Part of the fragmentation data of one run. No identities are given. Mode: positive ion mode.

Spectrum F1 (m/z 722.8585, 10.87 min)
strong (>30%): 99.078 117.089 157.106 175.130 286.858 305.874 363.915 371.243 380.251 389.248 467.304 496.329 505.335 525.346 563.379 621.419 679.454 685.437

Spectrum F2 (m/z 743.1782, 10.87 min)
strong (>30%): 87.043 672.574 725.495 741.527
medium (5-30%): 99.076 349.198 427.284 615.560 676.641 677.617 724.825 725.157 725.844 726.150 726.189 740.568 740.834 740.863

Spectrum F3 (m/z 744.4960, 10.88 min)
strong (>30%): 725.492 725.832 744.491
medium (5-30%): 87.045 115.074 200.123 203.132 333.212 370.235 676.628 725.757 726.171 726.456 726.510 741.177 741.547 742.513 742.831

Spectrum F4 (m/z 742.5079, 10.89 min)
strong (>30%): 87.043 99.084 115.073 117.088 200.116 215.148 337.098 568.402 662.433 671.570 672.552 676.612 725.492 739.623 739.713 740.461 740.586 742.511

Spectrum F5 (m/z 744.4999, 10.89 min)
strong (>30%): 725.831 744.499
medium (5-30%): 87.045 287.195 389.253 676.630 677.618 725.495 726.174 726.497 740.863 741.487 742.501 742.843
weak (<5%): 319.203 719.921 725.942 741.515

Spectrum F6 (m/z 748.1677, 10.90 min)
strong (>30%): 725.498 725.830 726.170 744.165 744.492 744.830 745.166 745.506
medium (5-30%): 226.950 349.195 351.219 725.148 726.491 745.453 745.596 745.865 746.165 746.605

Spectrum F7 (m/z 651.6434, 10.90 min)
strong (>30%): 337.105
medium (5-30%): 338.108 648.436 649.416
weak (<5%): 99.128 101.098 264.264 305.880 335.985 337.035 339.101 339.126 389.245 406.942 602.928 628.771 631.629 648.786

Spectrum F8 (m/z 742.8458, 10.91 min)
strong (>30%): 87.044 200.125 287.181 353.893 482.322 676.626 677.639 725.506 740.523 740.586 740.880 742.837
medium (5-30%): 81.028 228.131 317.214 681.011 724.842 741.192

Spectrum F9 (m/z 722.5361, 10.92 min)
strong (>30%): 81.031 99.079 117.091 215.146 305.871 325.225 331.221 344.900 380.249 389.254 438.292 447.289 467.310 505.330 525.351 563.375 679.458 685.434

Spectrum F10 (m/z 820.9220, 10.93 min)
strong (>30%): 496.328 820.911
medium (5-30%): 87.044 99.081 117.091 244.174 325.224 337.107 389.250 409.256 505.334 525.857 612.915 725.506 725.835 738.507 787.041 795.553

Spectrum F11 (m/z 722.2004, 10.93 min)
strong (>30%): 99.079 117.090 233.178 244.167 267.175 273.190 305.875 389.247 409.267 438.285 438.797 447.292 467.313 496.330 505.340 525.354 621.415 679.457

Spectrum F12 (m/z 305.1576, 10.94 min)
strong (>30%): 305.156
medium (5-30%): 91.053 212.241 221.012 303.141
weak (<5%): 80.951 236.989 303.279

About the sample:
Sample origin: Homo sapiens
MS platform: maXis
Study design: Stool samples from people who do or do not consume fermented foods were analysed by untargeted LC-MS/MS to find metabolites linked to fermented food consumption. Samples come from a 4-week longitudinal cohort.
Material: feces
Project: Danone fermentation study
Accession: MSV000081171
